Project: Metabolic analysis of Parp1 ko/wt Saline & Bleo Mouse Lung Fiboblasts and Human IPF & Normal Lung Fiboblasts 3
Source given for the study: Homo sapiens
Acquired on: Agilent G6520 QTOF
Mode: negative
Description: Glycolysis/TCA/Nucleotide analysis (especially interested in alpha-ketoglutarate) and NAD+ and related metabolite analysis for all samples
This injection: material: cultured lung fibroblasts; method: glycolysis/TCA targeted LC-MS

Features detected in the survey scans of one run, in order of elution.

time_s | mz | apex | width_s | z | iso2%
1809 | 269.245 | 7.9e2 | 17 | - | -
1809 | 345.009 | 6.5e2 | 5 | - | -
1809 | 593.976 | 5.8e2 | 66 | - | -
1810 | 281.249 | 9.5e2 | 7 | - | -
1810 | 305.017 | 8.3e2 | 26 | - | -
1810 | 725.511 | 7.8e2 | 14 | - | -
1810 | 325.015 | 7.8e2 | 17 | - | -
1811 | 978.977 | 9.2e2 | 207 | - | -
1811 | 423.088 | 5.8e2 | 34 | - | -
1812 | 785.981 | 1.3e3 | 8 | - | -
1812 | 339.028 | 8.3e2 | 7 | - | -
1812 | 935.969 | 6.8e2 | 7 | - | -
1812 | 129.093 | 6.1e2 | 8 | - | -
1813 | 209.068 | 7.9e2 | 45 | - | -
1813 | 423.094 | 6.6e2 | 10 | - | -
1814 | 183.003 | 6.6e2 | 12 | - | -
1815 | 116.972 | 1.3e3 | 67 | - | -
1815 | 288.906 | 6.3e2 | 10 | - | -
1815 | 250.980 | 5.6e2 | 10 | - | -
1816 | 274.051 | 1.2e3 | 42 | - | -
1816 | 312.903 | 8.2e2 | 7 | - | -
1816 | 312.173 | 8.2e2 | 11 | - | -
1817 | 176.988 | 7.1e2 | 15 | - | -
1818 | 174.990 | 9.7e2 | 17 | - | -
1818 | 345.088 | 9.5e2 | 17 | - | -
1818 | 884.012 | 6.1e2 | 5 | - | -
1820 | 258.920 | 1.4e3 | 65 | - | -
1820 | 174.954 | 8.6e2 | 12 | - | -
1820 | 177.042 | 7.7e2 | 13 | - | -
1820 | 112.985 | 5.8e2 | 44 | - | -
1822 | 284.267 | 1.6e3 | 146 | - | -
1824 | 417.074 | 9.1e2 | 64 | - | -
1824 | 1046.012 | 8.8e2 | 12 | - | -
1824 | 199.168 | 6.9e2 | 73 | - | -
1824 | 174.956 | 6.7e2 | 11 | - | -
1825 | 286.909 | 1.1e3 | 8 | - | -
1825 | 150.934 | 9.4e2 | 28 | - | -
1825 | 142.021 | 7.3e2 | 17 | - | -
1825 | 265.144 | 7.0e2 | 22 | - | -
1825 | 757.978 | 6.3e2 | 21 | - | -
